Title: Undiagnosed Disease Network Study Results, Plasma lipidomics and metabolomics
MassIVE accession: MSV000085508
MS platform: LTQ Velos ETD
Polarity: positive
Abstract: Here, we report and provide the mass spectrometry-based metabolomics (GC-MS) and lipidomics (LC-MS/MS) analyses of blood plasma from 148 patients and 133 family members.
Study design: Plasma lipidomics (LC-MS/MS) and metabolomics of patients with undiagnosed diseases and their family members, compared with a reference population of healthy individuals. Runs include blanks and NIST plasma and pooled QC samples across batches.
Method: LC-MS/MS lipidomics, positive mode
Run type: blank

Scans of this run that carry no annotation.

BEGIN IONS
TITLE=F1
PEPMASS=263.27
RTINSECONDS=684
132.138 999
245.154 71
END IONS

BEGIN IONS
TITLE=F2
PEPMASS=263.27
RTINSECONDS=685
132.117 999
245.202 243
END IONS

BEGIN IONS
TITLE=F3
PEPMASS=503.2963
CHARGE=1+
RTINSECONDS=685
123.042 968
123.081 651
133.086 999
137.058 610
181.085 487
195.099 649
197.079 651
313.162 609
371.212 645
398.825 522
END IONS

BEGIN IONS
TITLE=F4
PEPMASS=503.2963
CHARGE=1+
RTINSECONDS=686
373.105 192
415.361 133
443.198 178
445.225 230
459.378 101
467.412 91
468.378 159
485.261 999
486.282 776
494.942 108
END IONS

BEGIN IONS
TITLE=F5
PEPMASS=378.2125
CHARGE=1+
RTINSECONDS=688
99.118 779
111.064 534
113.081 386
115.158 519
123.149 439
141.153 388
157.075 561
248.169 585
360.274 999
361.226 961
END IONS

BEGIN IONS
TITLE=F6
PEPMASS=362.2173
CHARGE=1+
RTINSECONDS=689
99.042 204
101.092 116
113.108 153
123.079 97
157.141 163
232.184 83
302.214 86
327.080 108
344.255 355
345.198 999
END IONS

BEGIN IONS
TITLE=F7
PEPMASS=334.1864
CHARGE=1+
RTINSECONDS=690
97.076 339
101.131 367
123.129 218
149.122 215
157.068 196
169.093 258
171.162 465
299.129 197
316.152 999
317.158 975
END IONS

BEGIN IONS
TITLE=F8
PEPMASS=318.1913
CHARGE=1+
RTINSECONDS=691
97.071 100
99.127 171
109.039 59
113.088 69
123.085 64
157.049 299
169.055 83
242.993 63
283.086 96
301.078 999
END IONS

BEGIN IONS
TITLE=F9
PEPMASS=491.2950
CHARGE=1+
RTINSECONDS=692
112.961 185
123.108 214
157.112 155
362.181 541
432.383 279
457.333 271
473.358 205
474.333 999
475.197 962
483.707 246
END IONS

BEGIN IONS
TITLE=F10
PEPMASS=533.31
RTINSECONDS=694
403.328 310
415.705 164
433.353 159
473.186 282
475.213 304
497.443 211
498.385 169
515.344 999
516.310 422
524.923 660
END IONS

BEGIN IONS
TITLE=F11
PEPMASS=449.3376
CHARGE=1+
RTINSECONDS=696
97.064 576
99.044 999
109.065 550
109.102 973
113.060 554
121.101 884
123.080 889
123.117 899
389.199 629
431.309 984
END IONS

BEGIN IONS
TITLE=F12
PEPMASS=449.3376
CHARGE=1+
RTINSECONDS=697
319.258 116
335.158 69
361.277 161
387.470 93
389.240 240
391.247 149
403.367 105
413.423 160
431.343 999
432.211 262
END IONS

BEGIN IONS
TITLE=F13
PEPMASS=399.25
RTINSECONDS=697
199.045 149
299.135 999
381.259 83
END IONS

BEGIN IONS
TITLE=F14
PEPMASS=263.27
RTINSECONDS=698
132.138 999
245.154 67
END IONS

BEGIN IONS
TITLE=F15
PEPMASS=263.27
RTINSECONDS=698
132.131 999
245.167 237
END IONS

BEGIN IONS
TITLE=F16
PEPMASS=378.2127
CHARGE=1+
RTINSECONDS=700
95.099 240
97.064 420
99.022 658
113.017 368
115.046 461
123.025 346
140.969 341
157.027 325
360.273 999
361.191 781
END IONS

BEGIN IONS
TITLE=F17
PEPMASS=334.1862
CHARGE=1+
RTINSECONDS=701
97.088 349
101.059 422
113.123 198
115.143 185
167.123 163
169.085 206
171.106 275
215.155 209
316.239 849
317.167 999
END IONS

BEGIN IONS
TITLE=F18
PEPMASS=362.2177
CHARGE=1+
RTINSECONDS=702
97.108 131
99.060 208
111.019 86
113.062 122
157.145 171
302.244 75
317.308 69
327.259 98
344.344 310
345.211 999
END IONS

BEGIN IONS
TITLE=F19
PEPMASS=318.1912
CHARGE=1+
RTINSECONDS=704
97.052 107
99.041 176
101.022 45
113.043 84
127.081 50
157.048 328
169.039 112
243.040 70
283.164 73
301.021 999
END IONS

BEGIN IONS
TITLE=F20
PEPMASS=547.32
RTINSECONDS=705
417.175 258
459.420 126
487.331 140
488.652 135
489.451 169
511.349 96
512.351 165
529.321 999
530.307 540
538.652 186
END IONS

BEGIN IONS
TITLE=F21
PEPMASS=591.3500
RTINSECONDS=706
461.261 316
503.341 172
529.421 174
530.700 167
531.408 376
533.324 282
555.405 139
572.589 190
573.430 999
574.365 683
END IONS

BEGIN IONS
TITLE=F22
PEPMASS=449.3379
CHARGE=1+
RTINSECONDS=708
95.085 460
97.065 999
99.044 794
109.065 472
109.101 519
111.044 477
115.076 895
123.080 744
387.309 516
431.318 850
END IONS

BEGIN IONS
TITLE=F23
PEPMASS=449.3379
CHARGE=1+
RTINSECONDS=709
319.166 139
335.169 78
349.073 90
361.290 61
389.154 198
391.258 156
413.260 102
421.298 59
431.277 999
432.198 245
END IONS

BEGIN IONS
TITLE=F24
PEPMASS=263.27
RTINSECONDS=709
132.138 999
245.153 56
END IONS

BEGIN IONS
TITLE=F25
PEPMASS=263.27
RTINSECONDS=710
132.105 999
245.169 258
END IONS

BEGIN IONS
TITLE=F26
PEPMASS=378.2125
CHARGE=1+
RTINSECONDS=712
99.041 687
113.076 560
123.131 274
141.142 501
142.152 175
154.947 201
157.109 520
248.231 494
360.299 999
361.258 916
END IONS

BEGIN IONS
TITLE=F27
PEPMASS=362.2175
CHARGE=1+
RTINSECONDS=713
99.092 222
101.090 68
113.078 132
157.136 124
181.157 62
295.248 67
302.029 135
327.201 118
344.386 325
345.223 999
END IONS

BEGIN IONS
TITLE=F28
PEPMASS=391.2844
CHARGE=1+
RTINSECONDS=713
113.136 369
148.995 999
150.033 517
166.997 181
262.092 211
279.150 496
280.171 919
374.249 210
375.296 216
391.287 440
END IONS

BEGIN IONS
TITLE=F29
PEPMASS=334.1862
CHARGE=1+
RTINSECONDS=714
113.055 235
115.058 371
123.105 213
157.146 216
167.122 197
169.092 269
171.111 329
274.204 252
316.246 999
317.173 969
END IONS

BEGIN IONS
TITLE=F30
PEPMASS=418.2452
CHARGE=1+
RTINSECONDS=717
109.101 44
360.839 999
END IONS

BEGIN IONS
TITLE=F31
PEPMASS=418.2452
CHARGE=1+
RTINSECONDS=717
123.088 62
195.203 66
275.167 121
359.210 176
361.284 75
363.235 197
373.224 81
383.309 60
401.290 999
402.234 326
END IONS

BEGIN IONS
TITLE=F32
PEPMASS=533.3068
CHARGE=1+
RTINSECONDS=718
403.157 282
445.237 194
473.480 216
475.149 253
489.206 85
497.274 154
498.259 130
515.256 999
516.300 295
524.821 416
END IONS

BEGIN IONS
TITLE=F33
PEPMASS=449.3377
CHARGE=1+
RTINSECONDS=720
97.064 920
101.059 563
109.065 505
109.101 979
113.060 999
115.075 806
135.116 710
169.086 511
361.288 592
431.318 735
END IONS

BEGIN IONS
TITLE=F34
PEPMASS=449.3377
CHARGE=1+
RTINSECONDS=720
319.268 67
335.191 85
361.353 90
389.329 181
391.339 107
403.426 91
413.348 122
414.301 63
431.313 999
432.297 218
END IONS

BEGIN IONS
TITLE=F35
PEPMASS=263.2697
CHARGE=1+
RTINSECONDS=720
132.138 999
245.153 64
END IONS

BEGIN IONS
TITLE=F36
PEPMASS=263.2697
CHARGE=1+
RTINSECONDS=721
132.111 999
245.205 233
END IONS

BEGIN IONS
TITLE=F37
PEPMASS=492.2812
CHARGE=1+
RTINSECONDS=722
113.060 176
115.122 170
123.043 209
157.108 195
362.148 468
432.164 467
457.280 347
473.668 354
474.392 973
475.339 999
END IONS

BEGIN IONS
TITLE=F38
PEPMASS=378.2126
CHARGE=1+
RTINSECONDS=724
99.061 411
113.075 334
115.117 463
123.100 286
141.036 321
157.161 311
248.234 251
343.183 249
360.233 999
361.228 733
END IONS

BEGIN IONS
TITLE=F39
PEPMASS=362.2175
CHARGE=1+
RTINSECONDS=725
99.105 169
101.117 108
113.036 177
115.150 92
123.117 81
157.165 146
232.040 82
327.252 104
344.390 402
345.209 999
END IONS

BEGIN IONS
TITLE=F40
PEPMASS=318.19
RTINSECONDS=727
97.085 106
99.066 195
109.073 64
113.135 64
115.085 73
157.144 312
169.087 87
243.005 76
283.114 67
301.080 999
END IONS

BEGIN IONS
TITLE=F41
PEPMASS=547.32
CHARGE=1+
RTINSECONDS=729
415.255 96
417.265 232
459.333 142
487.545 131
489.302 164
511.324 101
512.286 131
528.342 139
529.425 999
530.325 644
END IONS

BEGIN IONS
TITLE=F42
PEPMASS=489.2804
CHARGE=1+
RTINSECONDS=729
317.185 156
359.130 210
377.116 246
429.225 184
431.237 152
453.309 124
454.362 124
471.289 999
472.296 475
480.791 542
END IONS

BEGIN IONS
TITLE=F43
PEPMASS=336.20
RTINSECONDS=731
95.085 325
97.065 486
123.080 618
137.096 471
138.092 899
164.108 407
171.172 289
204.138 504
318.209 999
318.243 763
END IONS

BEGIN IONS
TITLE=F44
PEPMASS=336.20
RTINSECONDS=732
97.126 112
115.032 91
137.124 115
164.145 82
222.245 150
276.186 99
290.255 106
300.288 133
318.210 999
319.202 590
END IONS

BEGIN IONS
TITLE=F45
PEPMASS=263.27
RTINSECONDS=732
132.138 999
245.154 68
END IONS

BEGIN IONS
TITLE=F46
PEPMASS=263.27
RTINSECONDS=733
132.078 999
245.183 243
END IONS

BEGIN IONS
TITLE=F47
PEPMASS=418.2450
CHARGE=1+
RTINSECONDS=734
123.091 102
275.259 116
331.288 87
359.226 162
363.212 263
373.344 86
375.276 95
383.205 158
401.340 999
402.222 387
END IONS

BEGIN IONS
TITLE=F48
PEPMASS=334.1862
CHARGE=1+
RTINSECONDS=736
99.053 202
101.114 321
111.115 206
157.121 219
169.189 282
171.045 345
274.122 225
299.193 177
316.361 440
317.244 999
END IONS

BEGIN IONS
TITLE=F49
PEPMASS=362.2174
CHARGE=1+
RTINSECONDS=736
97.072 220
99.118 166
101.132 67
113.045 155
123.133 70
157.094 118
303.187 81
327.254 91
344.340 341
345.182 999
END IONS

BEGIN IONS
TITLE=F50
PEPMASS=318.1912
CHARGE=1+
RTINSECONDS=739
97.090 141
99.118 176
101.085 72
113.060 102
115.077 66
157.087 370
169.098 90
283.073 109
300.326 120
301.139 999
END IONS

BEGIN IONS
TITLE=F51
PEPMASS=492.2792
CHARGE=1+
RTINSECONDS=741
123.103 248
157.087 228
171.176 162
362.208 568
432.323 372
457.322 246
473.473 249
474.387 999
475.287 730
483.755 250
END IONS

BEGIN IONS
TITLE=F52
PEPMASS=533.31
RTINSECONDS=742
403.137 338
445.230 193
473.259 420
475.140 444
498.382 184
514.789 175
515.420 999
516.388 489
524.775 639
525.428 200
END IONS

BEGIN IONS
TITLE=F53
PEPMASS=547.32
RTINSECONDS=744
417.242 122
459.410 76
487.285 77
489.316 105
503.263 74
528.872 154
529.474 450
530.302 254
538.238 76
547.327 999
END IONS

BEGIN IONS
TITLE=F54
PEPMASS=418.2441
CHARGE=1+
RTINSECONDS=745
99.043 77
109.101 112
123.080 83
123.116 76
134.175 60
149.024 61
179.109 57
207.102 61
331.183 59
360.840 999
END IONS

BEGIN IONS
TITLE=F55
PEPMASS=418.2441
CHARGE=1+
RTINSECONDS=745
137.131 77
275.216 93
331.363 151
359.355 166
361.229 168
363.263 192
373.351 116
383.270 115
401.257 999
402.310 323
END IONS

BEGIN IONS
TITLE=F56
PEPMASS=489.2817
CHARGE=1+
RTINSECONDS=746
377.122 167
401.257 190
429.233 290
431.262 157
443.365 128
445.314 140
470.672 215
471.326 999
472.345 491
480.807 814
END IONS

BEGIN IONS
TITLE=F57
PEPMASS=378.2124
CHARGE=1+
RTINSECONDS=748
97.041 484
99.059 858
101.039 331
113.094 442
123.132 269
157.164 653
248.142 306
343.167 333
360.382 763
361.161 999
END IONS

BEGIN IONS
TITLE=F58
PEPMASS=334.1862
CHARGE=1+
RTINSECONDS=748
97.124 352
101.040 330
113.076 280
115.146 299
123.074 267
157.142 339
171.131 319
299.187 294
316.232 725
317.151 999
END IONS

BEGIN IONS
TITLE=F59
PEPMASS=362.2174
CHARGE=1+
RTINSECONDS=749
97.060 165
111.107 130
113.113 129
123.076 91
157.038 140
181.132 65
295.240 77
327.221 114
344.244 370
345.177 999
END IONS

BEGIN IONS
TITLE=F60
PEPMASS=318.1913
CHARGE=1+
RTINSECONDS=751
97.086 130
99.071 219
109.104 61
113.072 86
115.137 64
157.065 313
169.103 95
243.148 81
283.185 99
301.096 999
END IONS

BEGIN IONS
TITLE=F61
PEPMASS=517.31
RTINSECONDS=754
311.113 140
387.269 312
429.281 305
443.390 229
457.249 266
459.324 239
473.312 185
482.279 142
499.414 999
500.304 450
END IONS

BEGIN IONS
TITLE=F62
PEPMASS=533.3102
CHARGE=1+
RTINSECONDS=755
403.278 220
445.265 113
473.405 264
475.166 222
497.457 105
498.293 105
515.392 999
516.342 242
524.778 567
525.379 105
END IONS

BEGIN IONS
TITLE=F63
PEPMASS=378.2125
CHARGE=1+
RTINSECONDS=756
99.060 387
111.120 199
113.019 419
115.114 372
123.085 296
141.126 285
157.097 386
248.142 349
360.291 999
361.163 796
END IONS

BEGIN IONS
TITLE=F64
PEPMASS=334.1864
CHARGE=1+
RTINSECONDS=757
97.111 362
101.091 139
111.002 140
115.132 136
123.080 130
169.142 227
171.178 219
215.182 164
316.236 617
317.146 999
END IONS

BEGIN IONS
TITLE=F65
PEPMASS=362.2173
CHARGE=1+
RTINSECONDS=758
97.070 188
99.049 207
101.057 127
111.068 113
113.126 213
123.129 139
157.117 137
327.326 137
344.237 352
345.135 999
END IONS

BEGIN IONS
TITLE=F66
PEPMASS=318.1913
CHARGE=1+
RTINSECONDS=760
97.081 123
99.031 188
113.115 67
115.070 65
127.047 67
157.070 323
169.064 105
283.063 79
300.328 135
301.128 999
END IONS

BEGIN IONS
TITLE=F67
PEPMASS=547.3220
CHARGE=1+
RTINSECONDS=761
417.342 137
459.296 134
471.395 66
487.231 138
489.252 119
503.196 103
511.323 103
512.260 85
529.329 999
530.366 437
END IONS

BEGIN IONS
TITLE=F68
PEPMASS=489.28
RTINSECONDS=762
359.203 104
377.195 146
401.284 132
415.341 114
429.329 162
431.043 119
453.520 133
471.204 999
472.268 612
480.789 772
END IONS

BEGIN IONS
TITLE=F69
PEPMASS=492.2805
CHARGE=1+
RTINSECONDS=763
111.098 174
123.042 177
157.111 199
362.150 574
425.197 182
432.330 408
457.312 257
474.405 999
475.326 916
483.919 200
END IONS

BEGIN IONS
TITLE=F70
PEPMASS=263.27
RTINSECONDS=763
132.138 999
245.154 74
END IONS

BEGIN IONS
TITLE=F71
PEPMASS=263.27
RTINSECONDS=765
132.128 999
245.188 237
END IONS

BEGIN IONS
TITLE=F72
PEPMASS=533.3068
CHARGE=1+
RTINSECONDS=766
403.281 230
445.273 210
473.258 346
475.295 301
497.375 144
498.243 114
515.323 999
516.290 485
524.917 579
527.441 128
END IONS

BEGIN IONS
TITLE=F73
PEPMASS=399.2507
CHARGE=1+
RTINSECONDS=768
199.073 159
299.147 999
381.288 97
399.247 123
END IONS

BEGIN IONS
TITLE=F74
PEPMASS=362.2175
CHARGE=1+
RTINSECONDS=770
97.117 104
99.106 228
101.043 106
113.084 179
123.157 85
157.148 166
181.203 85
327.159 115
344.323 300
345.193 999
END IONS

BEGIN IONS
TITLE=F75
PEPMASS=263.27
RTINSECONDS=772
132.138 999
245.154 70
END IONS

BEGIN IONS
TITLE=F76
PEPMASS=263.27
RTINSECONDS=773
132.104 999
245.145 239
END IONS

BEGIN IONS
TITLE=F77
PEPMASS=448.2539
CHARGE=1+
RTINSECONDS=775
97.070 154
123.120 147
141.118 215
169.079 223
289.051 184
290.159 155
318.263 285
413.310 245
430.319 442
431.231 999
END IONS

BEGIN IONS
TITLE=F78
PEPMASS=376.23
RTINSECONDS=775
97.068 128
99.071 343
123.154 79
157.070 459
169.215 95
299.227 91
316.334 116
341.112 426
358.335 270
359.207 999
END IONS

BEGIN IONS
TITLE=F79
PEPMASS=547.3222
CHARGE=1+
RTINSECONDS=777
417.340 263
459.358 195
487.394 249
489.220 246
503.253 130
512.404 121
528.694 177
529.487 999
530.400 528
538.548 139
END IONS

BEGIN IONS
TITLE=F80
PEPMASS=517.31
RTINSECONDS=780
313.166 120
327.127 149
385.112 164
387.255 321
429.282 151
443.358 142
457.292 294
459.306 203
499.304 999
500.260 390
END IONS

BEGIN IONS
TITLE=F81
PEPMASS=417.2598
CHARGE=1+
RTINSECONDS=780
283.332 102
297.248 121
329.167 226
357.204 176
359.171 106
371.320 165
381.415 205
389.378 87
399.219 999
400.286 721
END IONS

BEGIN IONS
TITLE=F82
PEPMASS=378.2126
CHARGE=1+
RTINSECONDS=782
97.047 430
99.011 615
111.131 339
113.067 353
115.105 476
123.125 380
157.081 553
248.112 409
360.151 999
361.164 857
END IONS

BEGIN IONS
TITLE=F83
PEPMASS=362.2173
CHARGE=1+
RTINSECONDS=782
97.018 163
99.083 114
113.090 208
123.100 87
157.110 150
232.165 111
302.168 152
327.236 112
344.280 355
345.134 999
END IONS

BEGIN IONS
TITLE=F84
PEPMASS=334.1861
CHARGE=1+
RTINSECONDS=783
99.109 194
115.074 413
149.156 205
157.023 223
169.102 321
171.061 327
215.165 263
299.140 271
316.260 647
317.134 999
END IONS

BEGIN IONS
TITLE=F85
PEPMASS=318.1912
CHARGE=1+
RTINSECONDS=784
97.034 151
99.079 180
101.052 68
109.128 63
113.067 88
157.045 408
169.061 84
283.175 80
300.355 179
301.114 999
END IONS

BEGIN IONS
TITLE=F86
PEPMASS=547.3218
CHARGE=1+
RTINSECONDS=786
417.264 244
459.243 132
487.298 160
489.219 177
503.309 92
511.463 89
512.366 149
529.295 999
530.305 584
538.429 116
END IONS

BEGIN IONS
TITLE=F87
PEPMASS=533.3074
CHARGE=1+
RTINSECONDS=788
403.207 249
445.329 229
471.175 141
473.380 388
475.187 266
514.513 163
515.397 999
516.291 409
524.784 551
525.395 124
END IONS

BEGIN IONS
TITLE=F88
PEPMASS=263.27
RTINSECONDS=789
132.138 999
245.154 64
END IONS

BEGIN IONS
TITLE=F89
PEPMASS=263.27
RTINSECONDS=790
132.129 999
245.172 232
END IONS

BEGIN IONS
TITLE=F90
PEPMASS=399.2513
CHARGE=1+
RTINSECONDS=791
199.070 156
299.162 999
381.296 84
END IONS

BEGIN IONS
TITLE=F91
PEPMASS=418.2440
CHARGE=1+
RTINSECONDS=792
71.104 109
85.093 295
127.079 893
275.088 999
289.250 87
293.158 429
331.349 97
363.282 132
401.306 559
402.324 171
END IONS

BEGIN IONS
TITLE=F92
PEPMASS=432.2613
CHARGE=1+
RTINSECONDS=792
275.138 156
289.237 87
322.918 92
345.273 104
373.161 172
375.305 136
397.356 138
414.660 117
415.363 999
416.278 930
END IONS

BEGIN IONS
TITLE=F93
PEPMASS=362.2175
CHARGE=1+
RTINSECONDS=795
97.057 105
101.136 102
113.115 143
115.045 94
157.064 95
232.197 102
326.336 95
327.203 69
344.343 313
345.190 999
END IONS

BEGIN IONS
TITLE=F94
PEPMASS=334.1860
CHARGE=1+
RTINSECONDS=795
97.091 301
99.131 164
101.052 370
113.148 218
131.030 234
157.103 173
169.155 155
171.051 219
316.259 595
317.261 999
END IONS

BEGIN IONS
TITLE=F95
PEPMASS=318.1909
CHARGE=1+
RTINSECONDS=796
97.060 148
99.057 198
101.063 65
113.149 82
115.043 82
157.022 364
169.192 91
283.180 87
300.278 127
301.121 999
END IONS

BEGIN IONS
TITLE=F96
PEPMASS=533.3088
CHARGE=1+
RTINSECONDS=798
403.217 242
445.391 158
473.260 393
475.381 289
497.588 133
498.461 136
514.525 176
515.404 999
516.311 363
524.821 645
END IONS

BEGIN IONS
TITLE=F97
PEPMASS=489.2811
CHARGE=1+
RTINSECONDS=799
359.154 129
377.142 156
401.169 157
429.092 297
431.314 119
445.168 111
453.353 114
471.312 999
472.240 550
480.778 668
END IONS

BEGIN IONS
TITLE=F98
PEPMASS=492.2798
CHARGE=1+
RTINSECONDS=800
115.022 163
123.040 183
157.179 178
362.227 371
432.329 481
434.236 144
457.347 312
473.656 461
474.502 999
475.287 874
END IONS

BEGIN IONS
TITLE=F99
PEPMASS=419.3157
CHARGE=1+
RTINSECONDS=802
85.106 208
127.032 776
275.081 999
289.255 71
293.123 312
359.265 56
361.240 56
363.248 73
401.288 377
402.149 112
END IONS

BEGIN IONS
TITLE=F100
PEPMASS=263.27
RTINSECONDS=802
132.138 999
245.154 57
END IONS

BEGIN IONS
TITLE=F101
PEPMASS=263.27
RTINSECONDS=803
132.154 999
245.209 206
END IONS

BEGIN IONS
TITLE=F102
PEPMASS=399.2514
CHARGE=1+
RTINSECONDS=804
199.080 144
299.155 999
381.294 79
END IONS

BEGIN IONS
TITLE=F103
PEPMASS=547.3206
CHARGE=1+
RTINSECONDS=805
401.126 96
417.158 310
459.385 115
473.261 126
487.349 178
489.295 155
503.117 128
512.303 100
529.290 999
530.321 549
END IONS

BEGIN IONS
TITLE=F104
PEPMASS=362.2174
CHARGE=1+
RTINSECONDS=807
99.036 229
113.137 168
115.085 82
123.146 94
157.063 125
232.047 59
302.218 114
327.251 61
344.341 366
345.205 999
END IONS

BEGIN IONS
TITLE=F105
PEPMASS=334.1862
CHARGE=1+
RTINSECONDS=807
97.118 280
101.103 270
113.007 354
115.156 313
157.114 250
169.150 250
171.147 372
299.235 230
316.258 734
317.100 999
END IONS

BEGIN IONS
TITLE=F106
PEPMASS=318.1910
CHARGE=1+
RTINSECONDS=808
97.050 130
99.055 184
101.066 84
113.039 78
115.121 75
157.017 339
169.071 109
283.119 108
300.297 143
301.122 999
END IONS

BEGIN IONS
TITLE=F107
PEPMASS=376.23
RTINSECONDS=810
97.055 131
99.031 398
113.059 129
123.143 82
157.110 596
299.166 104
316.248 105
341.163 430
358.275 279
359.177 999
END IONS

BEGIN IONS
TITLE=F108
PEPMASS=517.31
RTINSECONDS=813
255.171 202
327.205 211
387.216 346
429.269 216
457.123 355
459.338 386
482.296 275
498.830 268
499.446 999
500.337 758
END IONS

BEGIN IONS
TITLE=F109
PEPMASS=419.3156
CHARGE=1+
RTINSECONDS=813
107.085 47
124.969 47
149.023 999
180.936 53
248.149 49
268.253 55
360.839 344
366.876 48
401.295 55
415.931 50
END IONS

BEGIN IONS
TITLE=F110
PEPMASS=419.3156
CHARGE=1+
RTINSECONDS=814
71.075 89
85.099 205
127.089 816
149.069 83
261.058 94
275.099 999
289.184 84
293.132 247
401.277 326
402.259 150
END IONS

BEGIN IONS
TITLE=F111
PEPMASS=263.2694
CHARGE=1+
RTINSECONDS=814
132.138 999
245.153 51
END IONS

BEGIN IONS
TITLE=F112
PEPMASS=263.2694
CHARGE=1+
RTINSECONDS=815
132.149 999
245.172 219
END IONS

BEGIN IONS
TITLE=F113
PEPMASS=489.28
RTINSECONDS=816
359.270 96
377.200 96
401.297 124
429.144 186
431.255 148
443.512 89
454.159 90
471.223 999
472.241 530
480.872 493
END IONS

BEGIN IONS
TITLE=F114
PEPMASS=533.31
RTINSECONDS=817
403.173 315
445.308 180
473.334 330
475.355 306
497.361 153
498.338 170
514.744 162
515.391 999
516.336 346
524.779 827
END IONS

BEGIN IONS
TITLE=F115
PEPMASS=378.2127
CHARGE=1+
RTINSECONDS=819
99.137 565
111.132 397
113.043 348
115.073 558
123.094 297
141.151 291
157.014 320
248.144 363
360.153 999
361.105 882
END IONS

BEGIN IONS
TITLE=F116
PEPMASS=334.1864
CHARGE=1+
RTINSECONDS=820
97.137 233
99.073 198
101.107 330
115.158 291
167.135 260
169.075 201
171.223 223
204.220 182
316.261 792
317.151 999
END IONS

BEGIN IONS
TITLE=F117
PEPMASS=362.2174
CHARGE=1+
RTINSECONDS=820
101.074 107
111.033 90
113.148 154
115.135 71
157.121 156
215.218 69
232.208 77
327.218 72
344.371 383
345.173 999
END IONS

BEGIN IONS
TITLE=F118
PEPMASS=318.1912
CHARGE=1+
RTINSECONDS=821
97.089 147
99.060 183
113.054 90
115.101 73
127.084 59
157.071 323
169.120 93
283.109 101
300.366 113
301.157 999
END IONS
